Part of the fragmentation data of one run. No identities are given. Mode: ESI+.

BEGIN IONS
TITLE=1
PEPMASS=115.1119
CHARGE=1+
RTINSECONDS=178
80.0231 4
81.0008 8
90.9485 26
91.0577 100
95.0166 9
96.9959 22
105.9858 5
108.9590 8
END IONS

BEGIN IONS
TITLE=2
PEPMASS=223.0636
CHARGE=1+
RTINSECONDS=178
91.0580 25
199.2135 19
205.0993 19
209.0132 100
END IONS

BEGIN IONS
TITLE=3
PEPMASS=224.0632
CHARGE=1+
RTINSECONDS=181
77.9958 55
88.9158 68
91.0582 88
114.1147 55
145.0655 67
209.0132 100
END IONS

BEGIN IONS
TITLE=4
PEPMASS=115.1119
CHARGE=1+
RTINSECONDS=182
71.0582 4
76.0217 4
81.0008 9
83.9735 4
90.9454 5
90.9485 21
91.0577 100
92.0276 5
95.0166 8
96.9959 18
108.9589 5
END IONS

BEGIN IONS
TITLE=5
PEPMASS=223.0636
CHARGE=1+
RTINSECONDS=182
57.9569 18
58.0107 16
136.9164 19
137.9169 17
149.0244 33
160.1307 19
209.0135 100
210.9133 17
END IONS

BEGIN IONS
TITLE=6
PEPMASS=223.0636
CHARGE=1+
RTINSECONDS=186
57.9312 21
79.9659 17
97.1030 18
149.0243 15
163.9144 17
169.0036 16
192.9656 26
209.0133 100
END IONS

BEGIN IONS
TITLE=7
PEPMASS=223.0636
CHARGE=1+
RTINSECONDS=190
115.9889 20
136.1282 17
149.0248 20
209.0134 100
END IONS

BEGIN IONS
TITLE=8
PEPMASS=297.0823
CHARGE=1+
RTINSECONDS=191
53.2588 6
59.5740 6
73.5329 6
81.5078 6
88.7517 6
92.8203 6
93.3491 6
109.2394 6
121.3669 7
151.3753 6
173.5194 37
265.0229 11
267.0016 41
283.0307 100
END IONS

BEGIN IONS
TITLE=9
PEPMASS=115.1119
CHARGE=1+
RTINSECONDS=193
64.8825 4
81.0007 7
90.9484 17
91.0576 100
93.1277 4
95.0165 7
96.9960 20
108.9589 5
END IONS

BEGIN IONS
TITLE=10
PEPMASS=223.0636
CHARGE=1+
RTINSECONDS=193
53.6285 20
57.8339 22
61.9765 18
62.1353 18
68.1567 20
75.8026 19
89.0716 19
93.7770 19
103.5685 20
173.5188 93
179.6032 21
209.0135 100
END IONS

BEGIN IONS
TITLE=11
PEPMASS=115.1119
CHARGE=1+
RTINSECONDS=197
81.0008 7
90.9484 13
91.0576 100
93.0373 6
95.0166 5
96.9960 15
END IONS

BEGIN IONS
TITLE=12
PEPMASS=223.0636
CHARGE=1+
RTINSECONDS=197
87.8953 15
98.0588 17
127.9382 15
129.0027 18
146.0060 17
204.8400 16
209.0035 18
209.0135 100
END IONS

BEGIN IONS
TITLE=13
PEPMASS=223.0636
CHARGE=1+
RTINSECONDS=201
62.9809 17
91.0578 18
138.1584 13
209.0135 100
END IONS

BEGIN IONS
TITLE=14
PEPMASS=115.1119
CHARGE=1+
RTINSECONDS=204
57.9588 5
90.9484 19
91.0576 100
95.0166 9
96.9958 12
108.9592 6
END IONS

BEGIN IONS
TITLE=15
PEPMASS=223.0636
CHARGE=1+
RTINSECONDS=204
63.0817 22
104.9395 23
139.9938 24
190.8066 21
206.7776 25
209.0134 100
END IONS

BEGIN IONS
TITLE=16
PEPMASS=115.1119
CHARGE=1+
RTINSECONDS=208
76.9334 4
81.0008 11
90.9482 6
91.0581 100
95.0166 11
96.9959 10
103.0573 5
108.9587 6
END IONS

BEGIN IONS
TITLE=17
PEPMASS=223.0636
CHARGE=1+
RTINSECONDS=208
55.9819 24
63.0688 21
67.0963 24
75.9716 24
86.1110 24
88.0810 21
91.0583 22
102.0324 23
169.8723 26
209.0137 100
END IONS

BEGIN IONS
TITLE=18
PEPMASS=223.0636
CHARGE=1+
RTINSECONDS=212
79.8935 14
86.0547 15
91.0580 25
209.0137 100
END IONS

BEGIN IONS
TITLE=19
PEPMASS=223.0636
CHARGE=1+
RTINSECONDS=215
126.9175 26
138.1288 22
209.0131 100
216.8647 25
END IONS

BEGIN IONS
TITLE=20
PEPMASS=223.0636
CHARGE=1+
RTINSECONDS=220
51.9347 25
60.9409 22
147.0695 24
149.0244 35
149.8713 25
209.0133 100
END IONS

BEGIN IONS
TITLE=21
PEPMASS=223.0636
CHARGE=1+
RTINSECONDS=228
85.0250 45
151.9628 48
165.1876 42
209.0128 100
END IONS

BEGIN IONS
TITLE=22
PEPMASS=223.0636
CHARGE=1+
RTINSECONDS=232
51.0193 32
74.8754 30
147.1263 34
176.9046 34
209.0128 100
END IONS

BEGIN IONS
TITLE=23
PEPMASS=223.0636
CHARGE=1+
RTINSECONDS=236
50.0302 27
96.9813 28
146.1773 26
209.0126 100
END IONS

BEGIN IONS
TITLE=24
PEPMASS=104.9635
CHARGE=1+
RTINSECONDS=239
81.0010 20
90.9485 15
91.0582 100
93.0375 12
95.0168 22
95.0499 7
96.9955 24
END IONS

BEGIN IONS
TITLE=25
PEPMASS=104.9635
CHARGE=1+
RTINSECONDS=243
51.0583 3
69.0453 3
80.9986 3
81.0009 15
87.0205 3
90.9485 13
91.0576 100
93.0374 13
95.0161 26
95.0498 7
95.9923 3
96.9960 22
END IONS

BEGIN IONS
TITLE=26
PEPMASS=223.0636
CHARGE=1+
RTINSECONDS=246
62.8920 72
105.0347 69
125.0187 70
129.0245 71
145.0663 73
209.0129 100
END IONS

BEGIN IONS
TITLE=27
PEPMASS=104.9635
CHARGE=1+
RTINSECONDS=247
65.0577 2
81.0010 22
90.9483 10
91.0582 100
93.0372 6
95.0162 23
95.0498 10
96.9960 15
END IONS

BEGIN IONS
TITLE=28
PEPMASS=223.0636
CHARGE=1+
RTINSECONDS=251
143.8130 48
145.0654 54
149.0238 82
166.1704 53
194.9150 49
209.0132 100
END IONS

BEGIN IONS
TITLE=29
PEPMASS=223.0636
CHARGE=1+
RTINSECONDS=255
57.0254 84
70.9727 84
79.0236 82
209.0130 100
END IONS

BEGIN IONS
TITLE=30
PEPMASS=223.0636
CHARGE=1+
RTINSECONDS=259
55.1480 17
74.8676 21
85.5422 21
93.3942 17
96.2886 17
124.8172 17
127.9947 17
134.6011 18
137.4988 20
137.7983 17
162.5439 17
173.5165 30
173.5256 100
209.0128 29
END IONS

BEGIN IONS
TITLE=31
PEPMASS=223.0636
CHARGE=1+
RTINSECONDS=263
79.1086 67
91.0580 71
117.0704 74
145.0656 73
169.8513 61
209.0133 100
END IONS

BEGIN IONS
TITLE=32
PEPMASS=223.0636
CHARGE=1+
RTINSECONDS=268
54.9807 83
110.8747 76
154.9653 100
169.9351 99
END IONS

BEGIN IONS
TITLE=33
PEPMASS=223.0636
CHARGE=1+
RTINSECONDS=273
58.5520 10
62.7866 10
81.6189 9
82.1590 10
83.6926 10
85.3610 10
85.8447 10
99.5738 11
167.1464 10
173.5201 100
209.0127 12
END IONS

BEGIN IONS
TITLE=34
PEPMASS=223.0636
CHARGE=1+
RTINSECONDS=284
51.7492 18
53.7235 18
55.5778 21
56.5261 21
56.5402 20
59.5609 21
124.9050 22
130.7485 24
160.5429 22
173.5246 100
END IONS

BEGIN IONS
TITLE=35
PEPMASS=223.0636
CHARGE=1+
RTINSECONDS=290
56.8786 14
67.2936 16
68.7920 13
70.1151 14
73.4204 15
75.3091 15
80.0102 16
80.0977 14
97.3668 13
100.3375 14
108.6568 16
142.2247 15
173.5162 28
173.5250 100
END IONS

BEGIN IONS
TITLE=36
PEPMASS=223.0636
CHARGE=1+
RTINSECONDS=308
72.9789 62
75.8761 58
84.9604 100
131.0326 70
209.0131 98
END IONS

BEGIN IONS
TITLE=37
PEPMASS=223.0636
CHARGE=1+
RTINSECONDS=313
79.0889 76
127.9349 84
129.9420 88
209.0126 100
END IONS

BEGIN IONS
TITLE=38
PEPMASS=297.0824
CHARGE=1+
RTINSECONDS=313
54.9464 21
104.0907 18
112.0756 14
144.1640 18
169.0323 18
248.8869 18
267.0004 23
281.3328 16
283.0326 100
END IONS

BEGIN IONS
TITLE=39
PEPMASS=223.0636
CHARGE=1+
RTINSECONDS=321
58.9254 87
83.0373 88
98.9116 94
174.8642 100
199.0340 83
214.0851 88
END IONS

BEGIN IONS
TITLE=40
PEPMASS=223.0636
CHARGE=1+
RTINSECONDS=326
65.8832 82
77.0174 73
83.0900 73
117.0705 93
126.9997 63
145.0658 100
148.1345 60
152.1270 59
177.9731 73
203.9892 72
END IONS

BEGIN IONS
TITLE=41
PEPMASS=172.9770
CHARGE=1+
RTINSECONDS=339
57.0214 18
63.0728 17
71.9850 16
92.0244 18
113.9646 29
116.9668 18
125.9484 17
129.0559 18
130.9829 100
144.9987 77
146.8784 21
148.8254 18
END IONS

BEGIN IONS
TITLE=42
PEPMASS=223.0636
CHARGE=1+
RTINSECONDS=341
79.0899 59
82.9659 67
101.0294 66
121.0659 64
145.0653 100
END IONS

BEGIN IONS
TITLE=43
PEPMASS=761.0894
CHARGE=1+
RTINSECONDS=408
58.0324 18
64.0756 14
84.0936 16
183.0404 19
202.9271 16
209.0203 100
212.1015 20
264.9785 74
353.7041 16
357.0420 67
438.7995 19
575.1761 16
645.5369 19
END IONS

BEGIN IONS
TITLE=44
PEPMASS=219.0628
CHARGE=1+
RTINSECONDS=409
52.6327 5
72.4813 5
74.5502 5
87.4682 5
132.7495 6
144.5199 5
173.5159 21
173.5251 100
192.3588 6
203.1445 11
END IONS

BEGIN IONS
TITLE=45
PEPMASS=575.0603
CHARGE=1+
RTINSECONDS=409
83.1023 5
100.0688 5
110.0191 6
122.1587 5
123.9687 7
160.1429 6
171.8424 6
209.0188 100
213.1298 6
264.9758 59
357.0183 6
357.0418 32
411.3750 6
END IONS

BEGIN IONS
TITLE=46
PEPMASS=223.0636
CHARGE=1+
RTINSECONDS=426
57.1708 6
58.3276 6
59.8969 6
60.4852 6
74.8735 6
81.4347 5
84.7191 6
92.2770 6
102.2987 6
173.5206 100
END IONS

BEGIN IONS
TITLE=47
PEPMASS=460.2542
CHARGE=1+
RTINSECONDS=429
102.0923 100
123.1177 13
174.9200 6
217.7673 5
250.0339 6
END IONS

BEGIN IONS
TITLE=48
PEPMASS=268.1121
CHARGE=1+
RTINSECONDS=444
71.0837 5
102.0921 5
145.0506 6
225.7641 6
268.1120 100
END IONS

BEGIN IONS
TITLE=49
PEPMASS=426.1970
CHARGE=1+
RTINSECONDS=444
157.0771 21
266.0986 13
267.1039 35
281.1094 13
282.1118 38
283.1230 90
284.1307 28
392.1428 37
407.1532 7
408.1582 40
409.1691 100
410.1710 26
424.1758 24
426.1920 81
END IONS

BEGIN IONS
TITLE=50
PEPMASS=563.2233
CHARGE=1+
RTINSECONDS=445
72.0303 3
91.0481 4
117.8418 4
157.0769 7
190.1579 3
289.3582 4
361.1195 4
420.1494 100
421.1571 15
502.6032 4
546.2002 5
547.2086 16
561.2097 4
563.2234 63
END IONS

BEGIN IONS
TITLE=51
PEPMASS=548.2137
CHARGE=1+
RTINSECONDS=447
126.1376 12
147.1222 13
175.9838 11
203.2183 11
222.1352 11
281.1086 17
289.8990 14
291.0739 11
311.8515 13
323.2621 11
357.9248 11
358.4122 11
538.2922 12
548.2114 100
END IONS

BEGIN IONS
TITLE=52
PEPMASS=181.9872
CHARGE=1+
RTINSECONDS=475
55.0105 1
84.9604 100
90.9483 3
102.9706 10
149.0242 2
166.9866 1
END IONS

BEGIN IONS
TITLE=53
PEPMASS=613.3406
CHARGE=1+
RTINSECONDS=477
124.8520 3
130.8898 3
426.7146 3
547.0693 2
597.0756 3
613.3411 100
END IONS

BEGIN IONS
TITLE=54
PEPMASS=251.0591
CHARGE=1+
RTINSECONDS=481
84.9600 100
89.0080 12
131.0865 69
220.9618 13
END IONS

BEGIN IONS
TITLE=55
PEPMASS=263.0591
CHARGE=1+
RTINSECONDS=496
84.9599 100
95.0349 4
102.9711 6
107.0268 5
119.0499 11
128.0631 26
143.0863 10
163.0071 11
181.0185 25
192.9117 11
193.0185 17
END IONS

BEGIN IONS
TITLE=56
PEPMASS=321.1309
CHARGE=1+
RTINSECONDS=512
63.0660 34
67.9627 30
81.0705 48
84.0815 48
84.9603 31
99.0444 64
100.9689 33
123.1176 50
129.0006 35
145.0504 63
202.1085 66
212.9853 100
218.9602 61
290.0098 30
END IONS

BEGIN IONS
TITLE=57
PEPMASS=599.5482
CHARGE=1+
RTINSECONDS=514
57.0807 5
64.8944 5
95.8785 6
140.1435 61
256.8208 5
373.9301 6
441.2674 6
460.4165 24
487.4274 9
551.7627 6
599.5485 100
END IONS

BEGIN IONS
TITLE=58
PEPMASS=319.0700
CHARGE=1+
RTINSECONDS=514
84.9604 100
102.9711 16
103.0073 7
121.0182 5
123.1176 16
145.0504 8
174.9923 8
184.9768 15
202.1084 8
202.9865 42
220.9984 9
231.0197 20
241.0036 7
304.0415 5
END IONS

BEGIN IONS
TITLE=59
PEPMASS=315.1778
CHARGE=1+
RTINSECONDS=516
130.0652 100
145.0495 3
146.0597 5
154.0653 18
162.0915 13
166.0650 5
167.0732 17
256.1123 13
266.0965 77
267.1040 15
282.1145 3
283.1231 97
283.1500 19
284.1295 19
END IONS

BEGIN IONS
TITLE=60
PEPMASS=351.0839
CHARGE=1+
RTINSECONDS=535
77.9263 54
81.0704 49
84.0816 51
123.1178 85
145.8997 50
161.8811 48
186.0299 98
202.1087 100
246.9360 51
329.8398 51
END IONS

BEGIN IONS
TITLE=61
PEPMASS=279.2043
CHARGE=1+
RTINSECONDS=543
59.0868 3
84.9600 21
149.0234 100
158.9288 6
176.9385 3
204.9344 4
219.0570 23
279.2060 6
END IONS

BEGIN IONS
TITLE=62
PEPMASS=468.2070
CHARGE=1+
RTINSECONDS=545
60.9737 1
64.0233 1
105.0403 1
123.9837 1
202.1081 2
299.1180 100
300.1215 10
303.1236 2
311.2481 1
422.1727 2
423.1814 7
451.1726 17
452.1812 12
END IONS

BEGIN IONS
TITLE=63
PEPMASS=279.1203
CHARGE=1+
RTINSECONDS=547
58.8919 3
64.0021 3
70.0259 3
80.9484 4
83.0946 3
84.9603 10
89.0018 3
136.1607 3
149.0234 100
158.9291 12
201.0471 5
204.9340 4
216.0384 3
219.0571 33
END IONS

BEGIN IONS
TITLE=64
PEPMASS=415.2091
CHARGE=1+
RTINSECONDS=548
56.0001 6
80.9483 8
95.9408 6
119.0863 10
123.1175 7
145.0504 6
202.1082 12
415.2097 100
END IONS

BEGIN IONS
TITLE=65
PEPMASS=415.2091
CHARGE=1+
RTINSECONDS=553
64.9715 6
65.9800 6
119.0866 7
121.0731 6
145.0501 9
172.1523 6
180.1739 7
202.1087 24
252.2376 6
308.2367 7
321.0235 8
358.8033 7
415.2100 100
END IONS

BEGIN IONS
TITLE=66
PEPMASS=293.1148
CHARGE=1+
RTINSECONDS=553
84.9605 3
89.9229 2
124.9380 2
149.0240 5
225.0800 17
235.1023 3
243.0917 3
248.8461 3
253.1121 17
260.1730 2
261.0818 10
279.0906 100
280.0949 3
288.7875 3
END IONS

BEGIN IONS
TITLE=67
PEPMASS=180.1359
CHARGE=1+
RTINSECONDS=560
84.9599 100
102.9705 12
116.9867 1
END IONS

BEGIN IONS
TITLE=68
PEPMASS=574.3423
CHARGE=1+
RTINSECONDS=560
85.9114 12
118.0386 13
191.0448 11
208.0820 13
234.8043 13
296.2560 100
301.0772 28
319.3733 13
482.9337 16
END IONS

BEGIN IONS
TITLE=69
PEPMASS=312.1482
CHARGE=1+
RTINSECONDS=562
56.0072 13
116.9024 13
127.0209 13
135.1497 14
150.8499 14
196.8247 12
198.8228 11
266.1449 19
284.1537 100
END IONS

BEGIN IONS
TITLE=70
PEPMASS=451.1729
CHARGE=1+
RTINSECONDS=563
53.9979 4
57.0012 4
86.0929 4
123.1178 7
124.9493 4
202.1085 6
451.1729 100
END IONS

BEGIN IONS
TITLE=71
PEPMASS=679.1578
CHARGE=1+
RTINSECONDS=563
89.0604 4
148.9459 2
170.1105 2
234.9216 3
339.1776 3
409.1624 100
410.1700 10
472.9930 3
490.9395 3
END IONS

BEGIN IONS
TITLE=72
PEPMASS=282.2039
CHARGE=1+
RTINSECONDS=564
60.9810 13
78.9942 14
100.8512 14
114.9622 22
134.0975 100
211.1372 26
247.7856 12
END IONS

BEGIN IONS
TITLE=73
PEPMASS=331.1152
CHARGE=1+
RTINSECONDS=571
59.8946 30
84.9602 32
91.0549 58
98.9848 100
145.0502 32
179.0331 32
202.1086 39
END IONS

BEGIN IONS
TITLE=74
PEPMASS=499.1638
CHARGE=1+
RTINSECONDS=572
90.9774 28
98.9762 52
143.0018 51
158.9653 29
185.0122 38
233.0507 29
251.0593 100
259.0661 27
265.0765 28
307.0880 28
319.0857 39
337.0958 41
453.1638 29
471.1688 68
END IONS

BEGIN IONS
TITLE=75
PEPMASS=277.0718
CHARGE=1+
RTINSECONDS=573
131.0503 3
147.0452 4
179.1068 34
219.1393 3
233.0495 4
235.1694 100
243.9782 7
244.9744 32
248.0474 22
249.0426 26
262.9868 12
263.0600 3
267.0554 3
273.0443 2
END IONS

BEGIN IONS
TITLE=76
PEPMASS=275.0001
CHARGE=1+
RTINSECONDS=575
203.0555 4
221.0657 4
229.0346 8
231.0504 17
242.9741 68
243.9774 3
244.9897 8
247.0453 100
248.0473 4
256.9894 5
260.9846 13
261.0609 17
263.0002 5
265.0559 12
END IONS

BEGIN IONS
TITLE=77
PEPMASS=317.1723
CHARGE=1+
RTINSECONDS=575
213.9932 28
216.0088 8
232.0034 8
242.9759 42
243.0824 13
243.9774 36
244.9746 100
260.9860 30
261.9895 24
262.9852 68
263.0239 7
271.0775 24
280.9977 7
299.0705 48
END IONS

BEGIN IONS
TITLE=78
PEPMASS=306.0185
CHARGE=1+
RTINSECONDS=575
128.0622 9
187.9918 6
190.0077 14
215.9870 100
218.0026 84
230.0027 6
233.9976 26
241.9773 7
242.9741 47
244.9899 9
260.9847 26
263.0010 5
263.0229 5
278.9950 11
END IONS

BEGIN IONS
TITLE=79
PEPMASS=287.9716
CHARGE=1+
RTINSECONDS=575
90.9773 7
144.0578 6
171.0453 15
187.9932 5
188.0484 14
215.9870 100
218.0036 6
231.0522 13
233.9978 30
244.9912 19
246.9697 36
257.0313 8
263.0016 7
264.9825 22
END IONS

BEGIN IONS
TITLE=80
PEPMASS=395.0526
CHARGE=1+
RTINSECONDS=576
84.0814 39
102.0918 33
123.1177 71
137.8270 36
156.1398 58
174.1497 85
182.1229 45
194.2437 38
202.1090 82
217.0171 33
349.1351 52
367.1438 100
END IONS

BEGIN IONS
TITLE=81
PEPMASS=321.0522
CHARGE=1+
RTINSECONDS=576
144.0585 9
155.0509 48
156.0542 10
188.0489 11
215.9892 100
216.9905 28
218.0049 88
219.0061 28
230.0051 15
234.0002 24
244.9896 32
246.9724 14
263.0030 21
264.9839 10
END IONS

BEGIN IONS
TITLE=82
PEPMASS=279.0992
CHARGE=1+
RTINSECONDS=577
84.9605 13
149.0235 100
158.9285 9
161.8761 3
201.0481 22
204.9339 4
219.0571 95
222.1691 3
233.0741 4
236.1752 14
243.1403 3
246.9701 48
250.0483 3
264.9822 16
END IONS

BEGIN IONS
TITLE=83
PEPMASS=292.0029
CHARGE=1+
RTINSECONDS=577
108.1169 3
125.8444 3
185.2399 4
201.0224 41
219.0330 100
220.0379 21
233.0496 6
237.0436 45
238.0480 7
245.0126 27
246.0166 7
250.2558 3
263.0229 77
264.0262 22
END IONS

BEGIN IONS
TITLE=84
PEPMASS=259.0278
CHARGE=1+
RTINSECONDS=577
56.9394 10
73.0859 10
127.9165 11
142.0656 13
201.0241 23
219.0331 100
237.0446 22
240.2705 48
241.2728 11
END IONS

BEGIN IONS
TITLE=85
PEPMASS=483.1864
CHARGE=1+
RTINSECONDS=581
119.0857 61
129.0035 11
147.0140 11
157.0347 8
159.0138 5
169.0348 10
171.0140 13
187.0453 7
215.0402 100
216.0434 6
233.0507 18
273.0977 5
291.1078 6
349.1133 16
END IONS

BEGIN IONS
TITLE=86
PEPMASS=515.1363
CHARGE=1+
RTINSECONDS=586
119.0857 61
144.9584 21
200.9846 26
207.0104 100
225.0209 63
246.9901 15
249.0209 51
251.0367 26
261.0211 42
263.0365 29
275.0365 16
291.0318 27
305.0470 19
335.0579 22
END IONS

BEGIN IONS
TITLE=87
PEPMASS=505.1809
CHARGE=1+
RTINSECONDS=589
102.0921 2
119.0867 1
202.1087 2
220.9359 1
283.2649 2
303.1221 2
328.2200 1
340.3233 1
405.1687 2
437.1449 2
437.1938 100
438.1983 11
494.8847 1
END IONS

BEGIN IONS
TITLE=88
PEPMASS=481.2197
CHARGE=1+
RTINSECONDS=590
63.0378 2
90.8946 2
90.9773 3
143.9825 2
301.1439 9
347.1481 3
413.2696 9
445.7238 2
481.2203 100
END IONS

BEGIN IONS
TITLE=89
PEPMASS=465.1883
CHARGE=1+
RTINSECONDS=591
55.9549 2
71.9011 2
100.8912 3
101.0566 2
119.0863 3
122.1562 2
138.8335 2
147.1375 3
199.0296 2
260.9229 2
280.2714 2
465.1891 100
END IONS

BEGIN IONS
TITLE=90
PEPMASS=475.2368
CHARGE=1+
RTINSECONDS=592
179.0016 16
187.1021 13
197.0123 43
204.9824 9
205.1113 22
222.9916 100
237.0091 10
241.0021 79
291.1289 10
309.1375 44
317.1094 9
327.1497 8
335.1168 77
353.1277 45
END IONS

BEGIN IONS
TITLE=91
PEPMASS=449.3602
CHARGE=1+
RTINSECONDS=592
60.0911 49
73.0469 48
154.0322 40
190.8069 47
202.1080 79
344.9599 57
449.3632 100
END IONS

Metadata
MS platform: Thermo Fusion
Run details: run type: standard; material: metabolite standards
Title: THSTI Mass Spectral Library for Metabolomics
